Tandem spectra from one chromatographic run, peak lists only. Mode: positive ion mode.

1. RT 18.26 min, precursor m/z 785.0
337.3 | 12; 393.4 | 15; 394.3 | 12; 502.6 | 61; 504.6 | 100; 520.5 | 12;
522.6 | 35; 539.8 | 19; 599.8 | 88; 601.8 | 16; 726.1 | 10; 726.8 | 17;
728.6 | 62; 729.4 | 21; 741.6 | 12; 749.3 | 10; 766.8 | 29; 767.5 | 21

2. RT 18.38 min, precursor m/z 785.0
353.5 | 30; 393.5 | 39; 394.7 | 18; 400.7 | 19; 413.3 | 15; 439.3 | 13;
502.9 | 28; 504.5 | 88; 507.5 | 12; 510.8 | 23; 520.5 | 82; 522.5 | 26;
599.8 | 100; 601.8 | 12; 717.6 | 21; 728.6 | 18; 766.9 | 32; 767.8 | 31

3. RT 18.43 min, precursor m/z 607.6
487.5 | 3; 519.5 | 13; 520.5 | 5; 529.5 | 4; 547.5 | 100; 548.6 | 32;
561.6 | 3; 575.6 | 3; 579.5 | 95; 580.5 | 34; 589.5 | 6; 590.6 | 2

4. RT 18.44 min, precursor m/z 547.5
446.6 | 4; 447.4 | 26; 448.5 | 7; 463.5 | 7; 474.6 | 21; 475.5 | 100;
476.5 | 30; 488.5 | 5; 489.6 | 3; 490.5 | 17; 491.5 | 18; 492.5 | 6;
501.4 | 3; 502.5 | 7; 503.4 | 6; 518.6 | 16; 519.5 | 28; 520.6 | 8

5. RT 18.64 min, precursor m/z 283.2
88.9 | 45; 133.0 | 95; 177.1 | 100; 195.1 | 24; 221.1 | 9; 239.2 | 11;
265.2 | 8

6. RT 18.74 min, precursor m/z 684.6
269.1 | 3; 285.0 | 2; 298.9 | 2; 325.2 | 5; 341.1 | 11; 343.0 | 2;
355.3 | 19; 358.4 | 11; 359.1 | 38; 429.2 | 100; 445.3 | 2; 666.9 | 16

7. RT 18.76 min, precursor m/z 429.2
341.2 | 22; 343.2 | 3; 358.3 | 11; 358.9 | 100

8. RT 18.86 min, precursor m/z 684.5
269.0 | 3; 285.1 | 2; 299.0 | 2; 325.1 | 5; 341.1 | 10; 343.0 | 3;
355.3 | 22; 358.9 | 48; 429.2 | 100; 667.1 | 11

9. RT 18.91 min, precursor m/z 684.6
269.2 | 3; 299.0 | 2; 325.1 | 5; 341.1 | 9; 355.3 | 20; 358.9 | 47;
429.2 | 100; 445.2 | 2; 666.9 | 14

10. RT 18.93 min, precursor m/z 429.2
341.1 | 18; 343.2 | 3; 358.3 | 17; 359.1 | 100

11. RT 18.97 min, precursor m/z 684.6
269.2 | 3; 325.2 | 5; 341.2 | 10; 355.3 | 20; 359.0 | 47; 429.2 | 100;
445.2 | 2; 666.5 | 2; 667.1 | 9

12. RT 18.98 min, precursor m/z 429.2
341.1 | 21; 343.2 | 3; 358.4 | 20; 359.1 | 100

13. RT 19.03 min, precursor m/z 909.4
281.1 | 18; 285.1 | 11; 299.0 | 42; 325.2 | 32; 341.1 | 17; 355.2 | 85;
356.2 | 8; 358.9 | 61; 359.9 | 7; 371.2 | 100; 372.2 | 10; 415.3 | 8;
429.2 | 79; 430.3 | 9; 445.2 | 94; 446.2 | 15; 503.2 | 14; 519.2 | 27

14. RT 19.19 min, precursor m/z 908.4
281.2 | 17; 285.1 | 10; 297.2 | 6; 299.0 | 49; 325.1 | 28; 341.2 | 15;
345.0 | 7; 355.2 | 84; 358.4 | 12; 359.0 | 54; 371.2 | 96; 415.2 | 8;
429.3 | 77; 445.3 | 100; 447.1 | 7; 503.2 | 13; 519.2 | 21; 728.3 | 9

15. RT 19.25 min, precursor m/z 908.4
281.1 | 18; 285.1 | 9; 299.0 | 47; 325.1 | 32; 341.2 | 15; 342.9 | 10;
355.3 | 96; 358.8 | 71; 371.2 | 96; 415.2 | 7; 429.2 | 100; 430.2 | 9;
445.3 | 96; 503.3 | 18; 519.3 | 28; 521.2 | 7; 728.3 | 12; 830.0 | 6

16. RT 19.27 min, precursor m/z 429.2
341.2 | 14; 343.1 | 3; 358.2 | 16; 358.9 | 100

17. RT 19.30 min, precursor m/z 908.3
281.2 | 19; 285.0 | 11; 299.0 | 42; 325.2 | 39; 341.1 | 13; 343.0 | 9;
345.0 | 8; 355.3 | 100; 358.9 | 72; 371.2 | 92; 415.2 | 7; 429.2 | 91;
430.2 | 15; 445.2 | 99; 503.4 | 17; 519.3 | 24; 638.3 | 7; 728.3 | 13

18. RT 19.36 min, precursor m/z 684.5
269.1 | 3; 299.0 | 2; 325.1 | 5; 341.2 | 9; 355.3 | 20; 358.4 | 7;
359.1 | 42; 429.3 | 100; 667.1 | 7

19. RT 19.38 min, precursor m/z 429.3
341.2 | 20; 358.3 | 18; 359.1 | 100

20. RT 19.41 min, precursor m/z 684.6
269.1 | 3; 325.2 | 5; 341.1 | 10; 342.9 | 2; 355.3 | 21; 358.9 | 49;
429.3 | 100; 445.3 | 2; 667.0 | 6

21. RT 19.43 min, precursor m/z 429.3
341.1 | 20; 343.0 | 3; 358.3 | 11; 359.0 | 100

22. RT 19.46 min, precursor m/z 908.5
281.2 | 16; 283.0 | 5; 285.0 | 8; 298.9 | 45; 325.2 | 30; 341.1 | 20;
344.9 | 9; 355.2 | 97; 358.8 | 62; 371.3 | 100; 415.2 | 7; 429.2 | 89;
445.3 | 98; 447.0 | 6; 503.4 | 14; 519.3 | 27; 521.0 | 8; 728.4 | 5

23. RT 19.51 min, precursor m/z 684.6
269.0 | 3; 325.1 | 5; 341.1 | 10; 355.2 | 20; 358.4 | 6; 359.1 | 40;
429.3 | 100; 445.2 | 2; 666.9 | 6

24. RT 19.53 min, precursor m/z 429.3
341.2 | 22; 343.0 | 2; 358.3 | 11; 359.0 | 100

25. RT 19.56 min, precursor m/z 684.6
269.1 | 3; 285.1 | 2; 325.1 | 5; 341.1 | 11; 343.2 | 2; 355.2 | 20;
358.3 | 5; 359.0 | 41; 429.3 | 100; 445.3 | 2; 667.0 | 5

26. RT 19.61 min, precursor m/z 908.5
281.2 | 15; 285.1 | 8; 298.9 | 41; 325.2 | 28; 341.2 | 16; 342.4 | 6;
345.0 | 6; 355.3 | 90; 358.9 | 57; 371.2 | 94; 415.3 | 6; 429.2 | 81;
430.5 | 5; 445.3 | 100; 503.3 | 16; 519.2 | 22; 521.1 | 5; 728.3 | 5

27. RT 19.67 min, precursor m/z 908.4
281.1 | 19; 285.1 | 7; 297.1 | 6; 299.1 | 40; 325.2 | 35; 341.2 | 14;
342.8 | 7; 355.2 | 90; 358.9 | 61; 371.2 | 84; 415.3 | 6; 429.2 | 78;
445.3 | 100; 446.8 | 6; 503.3 | 12; 519.3 | 21; 520.9 | 5; 728.2 | 11

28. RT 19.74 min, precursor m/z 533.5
433.4 | 15; 434.5 | 4; 460.6 | 26; 461.5 | 100; 462.5 | 29; 473.5 | 2;
474.5 | 4; 476.5 | 24; 477.5 | 25; 478.6 | 6; 487.5 | 3; 488.5 | 8;
489.5 | 7; 490.5 | 2; 504.5 | 10; 505.5 | 11; 506.5 | 3

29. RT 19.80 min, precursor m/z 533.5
433.5 | 15; 434.4 | 5; 460.4 | 21; 461.4 | 100; 462.5 | 29; 474.5 | 3;
476.5 | 25; 477.5 | 25; 478.5 | 6; 488.6 | 6; 489.6 | 8; 490.4 | 2;
504.5 | 10; 505.5 | 9; 515.6 | 2; 518.6 | 2

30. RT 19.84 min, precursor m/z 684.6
269.1 | 3; 325.1 | 6; 341.1 | 9; 342.8 | 2; 355.3 | 20; 358.5 | 9;
359.1 | 37; 429.2 | 100; 445.1 | 2; 666.9 | 4

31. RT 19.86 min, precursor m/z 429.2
341.1 | 22; 343.1 | 2; 358.4 | 23; 359.1 | 100

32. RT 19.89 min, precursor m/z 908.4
281.2 | 18; 285.0 | 11; 298.9 | 43; 325.2 | 35; 341.2 | 18; 342.5 | 5;
345.1 | 8; 355.3 | 83; 358.9 | 62; 371.3 | 96; 415.2 | 6; 429.2 | 87;
445.3 | 100; 447.1 | 5; 503.3 | 13; 519.3 | 23; 521.1 | 5; 728.2 | 7

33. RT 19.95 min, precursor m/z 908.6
269.2 | 6; 281.1 | 20; 285.0 | 10; 298.9 | 55; 325.1 | 38; 341.1 | 18;
342.9 | 8; 345.1 | 6; 355.2 | 99; 358.4 | 14; 359.0 | 56; 371.1 | 98;
415.3 | 8; 429.2 | 84; 445.3 | 100; 447.0 | 7; 503.2 | 18; 519.3 | 28

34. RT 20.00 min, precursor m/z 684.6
269.1 | 4; 285.1 | 2; 325.2 | 4; 341.1 | 9; 355.3 | 18; 358.3 | 7;
359.0 | 38; 429.2 | 100; 445.1 | 2; 667.0 | 3

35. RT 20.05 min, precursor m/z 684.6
269.0 | 4; 285.1 | 2; 325.1 | 5; 341.2 | 10; 342.9 | 3; 355.3 | 20;
358.3 | 7; 359.0 | 39; 429.3 | 100

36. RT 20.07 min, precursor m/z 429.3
341.1 | 25; 343.1 | 4; 358.5 | 30; 359.1 | 100

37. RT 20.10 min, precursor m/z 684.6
269.1 | 2; 285.1 | 3; 325.1 | 5; 341.2 | 10; 355.3 | 18; 358.3 | 5;
358.9 | 39; 429.3 | 100; 666.9 | 2

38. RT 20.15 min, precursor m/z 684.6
269.1 | 3; 299.0 | 2; 325.2 | 4; 341.2 | 9; 355.3 | 22; 358.9 | 49;
429.2 | 100; 445.2 | 3

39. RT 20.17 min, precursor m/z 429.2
341.2 | 18; 358.4 | 16; 359.1 | 100

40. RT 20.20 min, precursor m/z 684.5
269.1 | 3; 299.0 | 2; 325.1 | 5; 341.2 | 10; 355.3 | 21; 358.9 | 48;
429.3 | 100

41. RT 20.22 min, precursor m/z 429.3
341.2 | 20; 343.2 | 3; 358.3 | 14; 359.0 | 100

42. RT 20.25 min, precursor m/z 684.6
269.1 | 3; 285.0 | 2; 298.9 | 2; 325.2 | 6; 341.1 | 9; 355.3 | 20;
358.9 | 47; 429.2 | 100

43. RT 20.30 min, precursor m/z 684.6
269.1 | 3; 285.1 | 2; 325.2 | 6; 341.2 | 10; 355.2 | 22; 358.5 | 12;
359.1 | 38; 429.2 | 100

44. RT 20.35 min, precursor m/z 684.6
269.0 | 3; 285.1 | 2; 325.2 | 5; 341.2 | 10; 342.9 | 2; 355.3 | 20;
358.9 | 43; 429.2 | 100; 445.3 | 2

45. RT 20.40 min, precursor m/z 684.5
269.1 | 3; 325.1 | 5; 341.2 | 11; 355.2 | 20; 358.3 | 8; 359.0 | 41;
429.3 | 100; 445.2 | 2

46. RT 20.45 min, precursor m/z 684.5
269.1 | 4; 285.0 | 3; 325.2 | 5; 341.2 | 11; 355.2 | 21; 358.9 | 47;
429.3 | 100

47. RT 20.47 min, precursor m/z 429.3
341.2 | 22; 343.1 | 3; 358.5 | 31; 359.1 | 100

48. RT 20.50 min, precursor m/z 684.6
269.0 | 3; 299.0 | 2; 325.2 | 5; 341.1 | 11; 355.2 | 17; 358.9 | 46;
429.2 | 100

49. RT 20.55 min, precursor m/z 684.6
269.1 | 3; 285.0 | 2; 325.1 | 5; 341.2 | 11; 342.8 | 2; 355.2 | 22;
358.9 | 49; 429.2 | 100; 445.3 | 3

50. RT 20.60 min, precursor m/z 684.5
269.1 | 4; 285.1 | 3; 325.1 | 5; 341.1 | 11; 343.0 | 3; 355.3 | 20;
358.8 | 52; 429.3 | 100; 445.2 | 2

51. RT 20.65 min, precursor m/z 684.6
269.1 | 3; 325.1 | 4; 341.1 | 9; 342.9 | 3; 355.2 | 20; 358.9 | 46;
429.2 | 100

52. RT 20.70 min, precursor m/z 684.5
269.1 | 3; 285.1 | 3; 325.2 | 6; 341.1 | 10; 355.2 | 18; 358.9 | 43;
429.3 | 100; 445.2 | 2

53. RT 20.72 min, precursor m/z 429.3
341.2 | 22; 343.0 | 3; 358.4 | 16; 359.0 | 100

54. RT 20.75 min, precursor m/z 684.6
269.1 | 3; 285.1 | 3; 325.2 | 5; 341.1 | 10; 343.0 | 2; 355.3 | 19;
358.9 | 45; 429.3 | 100

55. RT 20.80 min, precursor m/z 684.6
269.1 | 3; 285.1 | 2; 325.2 | 5; 341.1 | 10; 355.3 | 20; 358.3 | 9;
359.0 | 38; 429.3 | 100

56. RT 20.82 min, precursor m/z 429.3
341.2 | 19; 343.1 | 2; 358.4 | 16; 359.1 | 100

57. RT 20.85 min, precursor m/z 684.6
269.1 | 4; 285.1 | 3; 325.1 | 5; 341.2 | 10; 343.2 | 2; 355.2 | 21;
359.0 | 45; 429.2 | 100

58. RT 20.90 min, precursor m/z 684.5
269.1 | 3; 285.1 | 2; 299.0 | 2; 325.1 | 4; 341.2 | 11; 355.3 | 19;
358.3 | 5; 358.9 | 40; 429.2 | 100

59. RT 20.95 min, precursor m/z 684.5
269.1 | 3; 285.1 | 3; 299.0 | 2; 325.1 | 5; 341.1 | 11; 342.9 | 2;
355.3 | 19; 358.4 | 8; 359.0 | 42; 429.2 | 100

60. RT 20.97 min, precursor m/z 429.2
341.2 | 21; 343.1 | 4; 358.4 | 15; 359.0 | 100

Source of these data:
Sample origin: Cudrania tricuspidata
MS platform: LCQ Fleet
Preparation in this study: Fruit extract; LC-MS/MS on LCQ Fleet ion trap, 25 min run, mass range 50-1500.
Study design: A single extract of Cudrania tricuspidata fruits was analysed by MS/MS on an ion trap instrument. The study has no comparison groups.
Sample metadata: method: LCQ Fleet ion trap, MS/MS, 25 min, m/z 50-1500; material: fruit extract
Project: Cudrania fruits extract
